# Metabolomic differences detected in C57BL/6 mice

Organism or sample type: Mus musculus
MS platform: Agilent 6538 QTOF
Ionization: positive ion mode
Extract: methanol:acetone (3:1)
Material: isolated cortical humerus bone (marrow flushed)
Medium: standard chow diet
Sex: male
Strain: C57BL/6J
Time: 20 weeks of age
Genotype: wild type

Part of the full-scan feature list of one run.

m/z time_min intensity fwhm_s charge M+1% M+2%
308.096 6.75 8.5e4 10 - - -
286.117 6.75 4.6e4 10 1 15 7
103.952 6.75 3.8e4 139 - - -
221.030 6.75 3.2e4 10 1 12 -
183.052 6.75 3.1e4 10 - - -
582.311 6.75 2.3e4 10 2 63 -
192.054 6.77 1.5e4 10 - - -
324.072 6.77 1.4e4 10 - - -
276.094 6.81 1.8e4 8 1 17 -
352.126 6.86 2.6e4 8 1 13 -
480.338 6.88 2.3e4 5 1 26 -
175.113 6.91 3.3e4 41 - - -
658.228 6.91 1.6e4 8 1 39 54
312.630 6.91 1.5e4 5 2 30 -
568.330 6.93 2.4e6 7 1 32 -
590.311 6.93 5.4e5 7 1 33 13
570.346 6.93 2.7e5 8 1 22 8
1135.660 6.93 7.2e4 5 1 66 35
1157.635 6.93 7.1e4 5 1 70 37
606.286 6.93 7.0e4 7 1 33 -
303.643 6.93 5.0e4 7 1 15 -
595.290 6.93 3.8e4 5 2 60 -
311.628 6.93 3.7e4 7 2 38 -
184.070 6.93 3.7e4 12 1 9 -
240.095 6.93 2.6e4 12 - - -
622.249 6.93 2.6e4 7 1 47 54
587.306 6.93 2.2e4 5 1 44 -
302.620 6.93 2.0e4 8 2 42 -
742.439 6.93 1.5e4 7 1 48 -
544.330 6.95 4.1e5 7 1 32 -
524.361 6.95 2.7e5 7 1 29 5
546.344 6.95 1.2e5 7 1 26 -
566.317 6.95 9.2e4 7 1 34 -
1111.657 6.95 2.8e4 7 1 64 -
362.109 6.95 2.1e4 10 1 20 -
1133.641 6.95 1.8e4 7 1 76 -
583.293 6.95 1.5e4 5 - - -
1091.687 6.95 1.5e4 5 - - -
1089.673 6.95 1.4e4 7 1 56 -
604.326 6.95 1.3e4 7 2 64 -
522.348 6.97 3.0e5 7 1 27 -
1087.657 6.97 1.3e4 8 1 56 -
1085.640 7.00 1.8e4 10 1 61 -
1063.658 7.00 1.6e4 10 1 64 57
560.300 7.00 1.5e4 8 1 36 -
510.352 7.00 1.4e4 7 1 32 -
496.331 7.02 1.4e6 7 1 25 5
520.331 7.02 5.3e5 7 1 27 -
542.311 7.02 1.5e5 10 1 32 -
104.104 7.02 1.3e5 16 1 7 -
312.021 7.02 5.3e4 14 - - -
1037.642 7.02 3.4e4 5 1 61 -
991.660 7.02 2.4e4 5 1 48 -
279.642 7.02 2.2e4 7 - - -
314.027 7.02 1.7e4 10 - - -
1061.641 7.02 1.3e4 7 1 53 -
518.318 7.04 4.3e5 7 1 27 -
267.642 7.04 6.3e4 8 2 28 -
1013.641 7.04 5.0e4 5 1 54 -
534.291 7.04 5.0e4 7 1 46 -
495.316 7.04 2.3e4 12 - - -
515.306 7.04 2.2e4 5 - - -
148.529 7.04 1.6e4 10 - - -
558.293 7.04 1.4e4 7 - - -
494.319 7.06 9.9e4 7 1 27 -
516.301 7.06 3.8e4 7 1 27 -
510.383 7.09 1.4e4 5 - - -
468.303 7.11 5.2e4 7 1 23 5
508.366 7.11 5.1e4 7 1 26 -
490.283 7.11 2.2e4 7 1 31 -
338.107 7.11 2.0e4 10 - - -
530.351 7.11 1.5e4 7 1 37 -
417.216 7.13 7.4e4 10 1 20 4
482.353 7.15 8.6e4 7 1 29 -
154.129 7.15 4.1e4 16 1 11 -
198.121 7.15 3.3e4 15 - - -
506.353 7.15 1.9e4 5 1 24 -
220.100 7.18 8.6e4 22 1 13 2
504.336 7.18 3.4e4 7 1 23 -
146.064 7.18 2.9e4 23 - - -
236.076 7.18 1.7e4 22 - - -
133.036 7.20 1.5e4 22 - - -
384.114 7.25 1.6e4 12 1 21 -
138.101 7.27 2.9e4 11 - - -
130.084 7.34 2.8e4 54 1 15 -
153.064 7.34 2.6e4 30 - - -
241.125 7.36 1.8e5 41 - - -
109.073 7.36 1.3e5 49 - - -
212.100 7.36 2.7e4 45 1 12 -
242.126 7.36 2.1e4 44 1 13 -
227.111 7.36 1.6e4 60 1 19 -
637.321 7.36 1.5e4 8 - - -
168.111 7.38 3.2e4 45 - - -
126.101 7.38 2.9e4 44 1 10 -
110.067 7.43 2.4e5 61 1 8 -
170.087 7.43 5.7e4 48 1 10 2
153.060 7.43 2.7e4 16 - - -
156.074 7.45 4.7e4 61 - - -
147.108 7.47 1.5e4 53 - - -
189.154 7.72 1.9e4 16 1 14 -
153.060 7.88 1.5e4 22 - - -
109.940 8.18 8.0e4 306 - - -
532.170 8.20 1.6e4 8 1 24 -
101.948 8.27 4.8e4 862 - - -
122.961 8.29 7.6e4 294 - - -
124.082 9.20 2.6e5 18 - - -
104.104 9.24 3.1e5 10 1 5 -
258.107 9.24 1.4e5 8 1 9 2
280.084 9.24 1.1e5 10 - - -
537.188 9.24 4.2e4 5 1 22 -
221.015 9.24 2.7e4 8 1 7 -
184.070 9.24 2.3e4 10 - - -
118.919 9.24 2.3e4 14 - - -
111.510 9.24 1.4e4 8 - - -
138.101 9.47 2.1e4 16 - - -
136.927 9.58 1.4e4 287 - - -
124.082 10.04 2.2e5 41 - - -
138.097 10.11 1.8e4 16 - - -
138.097 10.36 1.8e4 90 - - -
138.101 10.42 1.5e4 10 - - -
124.086 10.81 1.9e5 11 - - -
124.086 11.81 1.5e5 25 - - -
124.082 12.04 1.5e5 95 - - -
124.086 12.83 1.2e5 12 - - -
124.086 13.63 1.1e5 19 - - -
124.082 13.97 9.9e4 22 - - -
124.082 14.92 8.0e4 8 - - -
124.082 15.17 8.0e4 54 - - -
124.086 16.39 5.9e4 7 - - -
124.082 16.53 5.7e4 78 - - -
124.086 16.64 5.3e4 18 - - -
106.001 17.35 6.8e4 425 - - -
124.082 17.87 2.8e4 11 - - -
124.082 18.28 2.5e4 11 - - -
124.086 18.46 2.6e4 22 - - -
131.999 18.62 2.2e4 297 - - -
109.940 18.69 1.1e5 221 - - -
104.005 18.87 3.0e4 277 - - -
122.961 18.96 9.8e4 221 1 8 -
113.961 18.98 1.6e4 192 - - -
112.954 19.01 1.3e4 188 - - -
124.086 19.23 1.8e4 18 - - -
124.082 19.37 1.8e4 15 - - -
124.082 19.69 1.7e4 15 - - -
124.086 19.98 1.8e4 27 1 11 -
124.082 20.25 1.8e4 34 - - -
124.086 20.59 1.7e4 22 - - -
107.965 22.12 4.6e4 31 - - -
124.082 22.18 1.8e6 25 1 8 -
138.097 22.21 2.0e5 29 1 9 -
152.115 22.23 2.9e4 25 - - -
166.128 22.23 2.1e4 23 - - -
284.326 22.59 1.4e4 53 - - -
137.106 22.77 1.7e4 91 - - -
216.918 22.98 2.5e4 97 - - -
137.110 23.11 1.5e4 10 - - -
362.917 23.46 1.7e4 53 - - -
137.110 23.55 1.4e4 25 - - -
